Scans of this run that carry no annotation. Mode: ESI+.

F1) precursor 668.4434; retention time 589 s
Product m/z	rel_int
117.0907	3
123.0412	5
137.0562	2
175.1325	2
181.0840	3
237.1105	2
255.1207	2
329.1561	2
447.2909	2
668.4406	100

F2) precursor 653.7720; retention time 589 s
Product m/z	rel_int
117.0913	4
123.0416	8
137.0561	3
181.0821	4
197.0785	3
209.0773	4
237.1071	3
255.1196	4
329.1552	4
653.7658	100

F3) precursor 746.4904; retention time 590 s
Product m/z	rel_int
117.0908	3
123.0406	3
137.0562	2
195.0979	2
197.0785	3
253.1039	2
255.1190	2
387.1974	2
743.5699	2
746.4896	100

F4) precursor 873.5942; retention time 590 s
Product m/z	rel_int
117.0907	2
123.0411	2
389.2499	1
447.2925	1
505.3287	1
563.3713	2
621.4112	2
679.4579	2
737.4952	1
873.5939	100

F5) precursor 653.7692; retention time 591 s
Product m/z	rel_int
99.0803	2
117.0907	2
123.0417	4
181.0827	4
193.0844	3
197.0767	3
237.1096	3
329.1551	3
389.2510	3
653.7662	100

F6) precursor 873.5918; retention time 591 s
Product m/z	rel_int
117.0910	1
175.1330	1
389.2475	1
447.2877	2
505.3305	2
563.3694	1
621.4138	2
679.4602	1
737.4981	1
873.5920	100

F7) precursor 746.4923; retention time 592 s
Product m/z	rel_int
117.0907	2
123.0409	3
137.0571	3
175.1324	2
197.0779	3
237.1073	2
255.1184	2
329.1552	2
385.1800	2
746.4884	100

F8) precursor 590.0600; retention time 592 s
Product m/z	rel_int
123.0413	11
137.0570	6
181.0828	5
255.1203	5
329.1542	8
587.4955	15
587.5436	16
588.5011	6
588.5444	5
590.0577	100

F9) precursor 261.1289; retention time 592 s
Product m/z	rel_int
145.0994	11
155.1067	5
177.1287	4
189.0887	4
190.0900	4
259.1123	7
261.1286	100

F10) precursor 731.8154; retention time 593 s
Product m/z	rel_int
117.0905	2
123.0412	4
137.0564	2
175.1334	2
181.0827	2
197.0773	2
237.1109	2
255.1173	2
329.1566	2
731.8118	100

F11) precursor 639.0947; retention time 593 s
Product m/z	rel_int
117.0904	3
123.0409	7
181.0831	4
197.0766	3
209.0786	3
329.1524	2
389.2538	3
447.2893	3
635.6562	4
639.0886	100

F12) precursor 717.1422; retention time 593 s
Product m/z	rel_int
115.0744	2
117.0899	3
123.0414	5
137.0559	2
181.0810	2
193.0809	2
197.0772	4
329.1536	2
715.4517	8
717.1364	100

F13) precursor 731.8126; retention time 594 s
Product m/z	rel_int
117.0901	2
123.0401	4
137.0564	2
195.0983	2
197.0777	2
255.1166	2
505.3227	2
563.3578	2
729.5844	2
731.8108	100

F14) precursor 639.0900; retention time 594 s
Product m/z	rel_int
123.0410	4
137.0560	3
181.0829	2
193.0816	2
197.0771	2
329.1531	2
389.2458	2
447.2847	3
635.6541	4
639.0878	100

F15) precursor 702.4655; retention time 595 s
Product m/z	rel_int
123.0407	5
137.0567	3
181.0817	3
197.0777	3
209.0757	3
237.1092	3
255.1157	3
329.1548	4
699.5422	3
702.4609	100

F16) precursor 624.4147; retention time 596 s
Product m/z	rel_int
477.9814	4
539.9994	12
622.0193	100
624.4110	9

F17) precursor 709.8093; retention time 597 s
Product m/z	rel_int
117.0904	100
123.0397	61
137.0566	67
175.1313	75
197.0755	96
255.1171	62
329.1519	61
389.2463	65
447.2871	91
483.2946	62

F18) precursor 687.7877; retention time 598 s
Product m/z	rel_int
117.0908	2
123.0411	5
195.0950	2
197.0751	3
237.1051	3
255.1170	2
329.1525	5
685.4189	3
685.5599	5
687.7828	100

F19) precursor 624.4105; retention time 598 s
Product m/z	rel_int
477.9815	5
539.9978	12
558.0078	4
622.0183	100
624.4097	12

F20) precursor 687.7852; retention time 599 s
Product m/z	rel_int
117.0898	2
123.0409	3
137.0560	2
181.0803	2
197.0746	2
329.1534	2
447.2809	2
685.4271	2
685.5544	4
687.7815	100

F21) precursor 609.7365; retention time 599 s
Product m/z	rel_int
123.0404	6
137.0555	3
181.0812	4
193.0826	3
197.0757	3
255.1177	3
329.1531	3
389.2453	3
447.2858	3
609.7339	100

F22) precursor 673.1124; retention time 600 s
Product m/z	rel_int
117.0897	4
123.0403	5
137.0571	3
181.0824	3
195.0973	3
197.0744	3
329.1497	4
671.4230	18
671.5472	5
673.1066	100

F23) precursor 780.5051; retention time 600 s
Product m/z	rel_int
117.0900	1
123.0411	2
133.0832	1
137.0566	1
181.0810	2
223.0923	2
237.1071	1
255.1175	2
329.1495	2
780.5046	100

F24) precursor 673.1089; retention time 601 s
Product m/z	rel_int
117.0898	2
123.0394	3
137.0551	2
181.0809	2
209.0756	2
329.1526	2
447.2846	2
671.4227	9
671.5452	4
673.1057	100

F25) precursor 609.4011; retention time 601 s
Product m/z	rel_int
123.0395	4
137.0545	2
181.0810	3
195.0955	2
197.0738	3
255.1158	2
389.2456	2
409.2552	2
447.2856	3
609.3995	100

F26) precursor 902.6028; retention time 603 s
Product m/z	rel_int
117.0904	1
563.3646	1
621.4025	2
679.4467	2
737.4842	1
843.5391	2
843.8725	2
844.2134	2
844.5453	1
902.6026	100

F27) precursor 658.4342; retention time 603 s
Product m/z	rel_int
123.0401	5
137.0551	3
195.0955	3
197.0743	2
209.0749	3
237.1051	4
255.1152	3
329.1508	5
655.5386	3
658.4297	100

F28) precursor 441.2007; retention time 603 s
Product m/z	rel_int
123.0395	100
123.0792	33
137.0546	38
181.0817	46
197.0742	33
209.0743	46
223.0909	30
235.1252	32
237.1054	50
255.1158	45

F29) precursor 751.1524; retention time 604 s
Product m/z	rel_int
99.0785	1
117.0890	1
123.0395	1
175.1296	1
197.0739	1
209.0748	2
329.1479	1
447.2756	1
679.4379	1
751.1505	100

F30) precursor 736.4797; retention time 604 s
Product m/z	rel_int
117.0886	2
123.0397	3
157.1202	1
175.1293	1
181.0800	2
195.0960	1
197.0758	2
255.1147	2
329.1485	2
736.4753	100

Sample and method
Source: Mus musculus
Mass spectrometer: maXis
Preparation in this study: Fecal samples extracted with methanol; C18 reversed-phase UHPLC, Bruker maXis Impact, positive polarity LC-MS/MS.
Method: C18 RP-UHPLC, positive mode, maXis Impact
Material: feces
Extract: methanol
Dataset: SEED Mouse Fecal
Repository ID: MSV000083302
